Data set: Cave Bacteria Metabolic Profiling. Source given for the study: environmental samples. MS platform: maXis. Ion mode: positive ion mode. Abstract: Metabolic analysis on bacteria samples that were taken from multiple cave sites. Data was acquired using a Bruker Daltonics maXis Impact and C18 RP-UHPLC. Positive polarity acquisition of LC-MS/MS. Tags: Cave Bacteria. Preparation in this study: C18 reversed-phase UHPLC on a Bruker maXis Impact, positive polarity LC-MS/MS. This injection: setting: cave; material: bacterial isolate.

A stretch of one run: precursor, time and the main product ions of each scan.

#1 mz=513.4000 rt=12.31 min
513.3984 100
343.2131 9
283.2538 8
494.2215 6
435.2658 6
90.9770 5
264.9124 5
341.1151 5
510.2892 5
218.0156 5

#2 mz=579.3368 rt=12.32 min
579.3344 100
343.2166 15
283.2828 11
105.9936 11
165.0118 11
374.2212 10
299.1976 9
245.7972 9
412.1750 9
305.1025 9

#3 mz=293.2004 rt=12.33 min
115.9617 100
117.9563 66
133.9749 38
229.9509 32
119.9515 20
116.9683 18
211.9433 14
213.9318 12
158.9581 10
236.1184 10

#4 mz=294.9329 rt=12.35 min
115.9612 100
117.9570 90
119.9524 29
229.9530 19
211.9423 18
247.9616 14
118.9641 13
133.9706 10
173.0904 9
128.9652 9

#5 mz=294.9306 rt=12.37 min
115.9602 100
117.9567 66
119.9520 36
116.9667 20
133.9741 20
247.9655 13
211.9391 12
249.9581 10
158.9604 9
229.9511 9

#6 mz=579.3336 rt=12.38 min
579.3351 100
327.2186 26
255.0524 22
373.2203 20
399.0611 15
476.1302 14
465.2115 13
183.9619 13
183.0571 12
199.0551 12

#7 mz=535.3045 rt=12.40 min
535.3105 100
426.7903 15
481.1615 13
279.2519 12
307.1735 11
401.1870 10
248.0957 10
333.1785 10
414.1701 10
286.9339 10

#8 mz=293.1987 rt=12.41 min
115.9607 100
117.9571 64
133.9710 18
135.9653 13
211.9458 13
229.9525 13
90.9737 9
231.9563 9
241.8920 8
213.9361 8

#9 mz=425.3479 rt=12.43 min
425.3489 100
174.9863 14
170.9898 11
185.0038 10
184.9828 8
381.1161 8
334.1860 8
169.0125 7
79.0529 7
118.9658 7

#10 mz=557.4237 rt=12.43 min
557.4252 100
233.0737 17
555.3974 13
489.3061 12
465.2117 11
158.9605 11
188.9725 11
245.0714 11
293.2141 11
255.0444 10

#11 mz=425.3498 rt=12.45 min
425.3481 100
186.9759 17
191.0003 14
173.0046 13
174.9853 12
213.0527 11
158.9933 11
246.0809 10
185.0088 10
199.0215 9

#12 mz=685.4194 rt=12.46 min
685.4163 100
276.1091 16
113.1312 12
551.2631 12
148.9843 11
640.5557 11
334.9898 11
311.1140 10
683.3580 10
389.3169 10

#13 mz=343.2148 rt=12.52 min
343.2137 100
145.0971 22
302.1479 20
299.1902 19
148.0788 18
121.1022 17
166.9966 17
170.0336 16
275.2344 16
185.2125 16

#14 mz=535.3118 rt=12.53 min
535.3094 100
318.7812 22
426.7827 18
381.7918 15
533.3320 13
533.4689 13
527.2524 12
327.2124 12
335.9836 11
206.8938 11

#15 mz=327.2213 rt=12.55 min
327.2213 100
325.2061 25
192.8680 21
215.8846 21
210.8777 19
243.8773 16
116.9667 15
233.8956 15
238.8736 13
245.8705 13

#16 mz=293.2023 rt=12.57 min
115.9609 100
117.9565 98
133.9696 24
211.9414 18
293.1980 17
119.9520 16
246.8670 10
247.9582 9
227.8563 9
153.9778 9

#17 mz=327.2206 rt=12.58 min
327.2199 100
215.8821 18
325.2040 13
234.8925 10
116.9672 9
222.8585 9
228.8890 8
115.9623 8
220.8616 8
210.8773 7

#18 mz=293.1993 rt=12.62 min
115.9615 100
117.9569 57
211.9382 23
247.9596 18
229.9565 16
119.9518 15
133.9723 12
76.9322 10
97.9471 9
148.9577 8

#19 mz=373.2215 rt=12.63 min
327.2161 100
325.2051 28
371.2606 23
371.1742 21
371.2252 21
90.9728 18
168.0661 17
139.0035 17
219.1489 15
189.0456 15

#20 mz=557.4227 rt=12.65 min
557.4234 100
327.2225 28
177.0079 13
553.8537 12
231.1014 10
386.0041 10
475.1619 10
124.8977 10
266.1063 10
339.1888 10

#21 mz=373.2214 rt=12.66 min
327.2172 100
328.2202 30
325.2082 19
233.0787 13
133.0985 12
162.8933 11
283.2478 11
120.0866 11
276.1967 10
305.1980 10

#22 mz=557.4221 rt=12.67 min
557.4213 100
255.0538 14
327.2165 12
359.1847 12
323.2722 10
134.9995 9
175.0009 9
499.3891 9
328.0105 9
337.1635 9

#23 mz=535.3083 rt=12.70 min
535.3069 100
329.2256 23
401.1212 17
453.7765 15
315.1678 15
160.0869 15
469.1234 14
133.9667 14
329.1237 12
353.2234 12

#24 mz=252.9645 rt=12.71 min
115.9603 100
117.9558 58
133.9703 25
78.9236 12
115.9856 11
99.9644 11
226.1541 10
94.9414 10
119.0844 9
118.9586 8

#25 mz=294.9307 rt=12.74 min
115.9608 100
117.9565 91
119.9517 31
135.9680 13
213.9379 12
211.9446 10
229.9619 9
231.9384 8
247.9585 8
156.9835 7

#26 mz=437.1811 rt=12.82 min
437.1798 100
327.2198 13
169.0157 10
313.1704 9
172.9665 8
301.1323 7
311.1406 7
158.9862 7
171.0374 7
183.0455 7

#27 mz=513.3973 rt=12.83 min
513.3962 100
343.2146 11
299.1824 5
300.1986 5
284.2591 5
327.2200 5
344.2162 5
510.5875 5
102.0883 5
190.8646 5

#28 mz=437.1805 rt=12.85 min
437.1811 100
327.2205 19
185.0043 14
397.1544 13
153.9992 12
255.0566 11
160.9885 11
303.1131 10
333.1639 10
270.3216 10

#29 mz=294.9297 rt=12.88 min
117.9556 100
115.9611 92
119.9538 40
116.9676 13
211.9411 12
135.9677 11
133.9735 10
229.9511 10
136.0938 10
107.0864 9

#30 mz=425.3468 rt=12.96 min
425.3470 100
185.0051 14
341.1848 10
176.9830 9
189.0002 9
177.0015 8
359.1988 8
90.9764 7
174.9908 7
166.9892 7

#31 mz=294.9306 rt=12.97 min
117.9565 100
115.9609 70
119.9510 43
229.9491 22
213.9347 18
211.9379 17
133.9712 16
125.9571 13
247.9594 13
76.9319 11

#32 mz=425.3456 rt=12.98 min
425.3469 100
174.9839 16
170.9914 15
198.9942 14
184.9785 12
186.9707 12
341.1862 12
188.9993 11
116.9678 11
176.9783 10

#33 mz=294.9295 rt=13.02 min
115.9599 100
117.9553 30
119.9513 28
211.9365 14
126.9638 13
135.9658 11
116.9641 11
231.9444 10
229.9471 9
249.9530 9

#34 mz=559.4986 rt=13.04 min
559.4957 100
557.4198 67
233.0679 10
373.2209 10
327.2151 10
197.1230 8
321.1368 7
557.5161 6
174.9948 6
439.8059 6

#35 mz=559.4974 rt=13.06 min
559.4984 100
557.4172 65
327.2126 18
373.2222 15
255.0493 12
233.0718 10
232.9837 10
255.0105 9
273.1334 9
344.2025 9

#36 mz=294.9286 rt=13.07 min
117.9560 100
115.9611 82
119.9515 26
211.9377 17
229.9481 16
126.9634 12
213.9298 11
121.9535 10
113.0372 10
162.0085 9

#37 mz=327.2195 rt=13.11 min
327.2181 100
217.8802 17
325.2013 16
115.9609 13
261.8884 12
243.8733 12
235.8843 11
233.8925 10
220.8631 10
192.8665 9

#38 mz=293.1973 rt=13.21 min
115.9608 100
117.9552 99
119.9503 28
133.9687 27
211.9357 22
116.9660 20
231.9406 14
125.9542 14
229.9506 12
90.9787 12

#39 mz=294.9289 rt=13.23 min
117.9548 100
115.9602 75
211.9371 74
229.9502 23
158.9599 23
135.9705 18
98.9629 17
247.9576 16
133.9741 15
293.1756 14

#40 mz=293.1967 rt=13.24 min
115.9597 100
117.9557 97
119.9514 19
133.9717 18
211.9387 16
229.9486 14
247.9540 14
135.9643 12
136.0837 11
125.9656 11

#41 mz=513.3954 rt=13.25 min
513.3968 100
256.2577 12
283.2538 10
453.7643 8
343.2112 8
259.1638 7
299.1863 7
309.8053 7
274.1222 7
367.2147 6

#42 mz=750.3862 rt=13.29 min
709.3600 100
711.3585 65
710.3608 59
712.3638 17
401.2890 6
150.0973 5
709.4330 5
380.0943 5
693.3452 4
728.3826 4

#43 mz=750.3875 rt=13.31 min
709.3591 100
711.3594 35
710.3647 26
712.3646 10
291.2285 9
693.3316 5
90.9785 5
710.9095 4
253.0443 4
371.2185 4

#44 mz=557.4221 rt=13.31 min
557.4228 100
327.2144 19
255.0584 18
421.2172 17
555.4125 14
217.0383 11
421.1845 11
285.0976 10
299.1721 10
245.8833 10

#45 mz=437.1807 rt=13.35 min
437.1819 100
303.1105 24
225.0381 16
327.2269 11
367.2021 11
149.0063 11
121.0975 11
325.2038 11
369.1195 11
160.9688 10

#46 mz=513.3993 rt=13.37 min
513.3974 100
256.2593 18
283.2543 11
381.7886 10
327.2223 9
332.9037 8
304.1786 8
209.0660 7
181.9397 7
282.8237 7

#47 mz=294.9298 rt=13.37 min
117.9561 100
115.9614 100
135.9665 18
211.9371 16
126.9679 16
119.9546 14
229.9469 13
133.9687 13
247.9621 12
213.9350 10

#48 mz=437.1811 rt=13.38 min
437.1801 100
327.2140 16
435.1981 12
301.1608 11
213.1641 11
184.9847 10
222.0897 10
345.2342 10
206.0162 10
133.9739 10

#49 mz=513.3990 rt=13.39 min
513.3978 100
283.2586 9
299.1851 9
256.2588 7
343.2126 6
341.2055 5
246.0768 5
363.1100 5
184.9820 5
360.0409 5

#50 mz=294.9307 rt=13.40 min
115.9604 100
117.9563 86
133.9686 27
119.9519 24
211.9376 22
135.9660 19
229.9485 18
121.0646 17
231.9449 15
179.1034 13

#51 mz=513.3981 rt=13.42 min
513.3970 100
256.2527 11
283.2526 9
343.2161 8
132.0159 7
315.1360 7
241.1557 7
339.1846 6
354.8128 6
327.1324 6

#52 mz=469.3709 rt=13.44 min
469.3704 100
467.5180 11
467.2379 8
174.9838 6
198.9935 6
329.1370 5
466.5197 5
460.3119 5
251.1257 4
163.0500 4

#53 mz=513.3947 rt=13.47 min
513.3950 100
343.2010 13
328.2242 8
256.2556 7
344.2094 7
146.9066 6
325.1283 6
263.8594 6
468.3383 6
152.9865 5

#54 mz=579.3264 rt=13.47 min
579.3333 100
343.2001 16
373.2185 13
251.0802 11
243.0639 11
288.2058 9
297.1353 9
347.1923 9
540.9411 9
319.2129 9

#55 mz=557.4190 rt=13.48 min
557.4199 100
255.0506 16
325.2079 15
531.3633 10
136.0703 10
177.0731 10
511.2320 9
340.9575 9
191.0120 9
315.1821 9

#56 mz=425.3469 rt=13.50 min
425.3455 100
174.9892 11
130.9938 11
185.0039 10
383.1808 10
184.9767 9
188.9971 9
201.0204 9
140.9952 9
201.0096 8

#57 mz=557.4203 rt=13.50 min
557.4207 100
327.2138 10
210.0176 9
319.1142 9
343.2156 9
227.0215 8
373.1975 8
407.0547 7
182.9862 7
397.2520 7

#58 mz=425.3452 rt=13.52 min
425.3451 100
188.9989 19
174.9878 15
170.9928 14
155.0285 12
185.0039 12
158.9884 12
190.9905 12
167.0329 11
341.1796 11

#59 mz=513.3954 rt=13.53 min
513.3967 100
328.2215 10
343.2207 9
284.2578 9
308.8083 7
300.1857 6
256.2504 6
101.0541 6
375.2193 6
465.3518 6

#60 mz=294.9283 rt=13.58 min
115.9599 100
117.9564 57
229.9492 31
119.9516 16
211.9396 14
133.9686 13
231.9478 11
293.2033 10
118.9566 10
213.9402 9
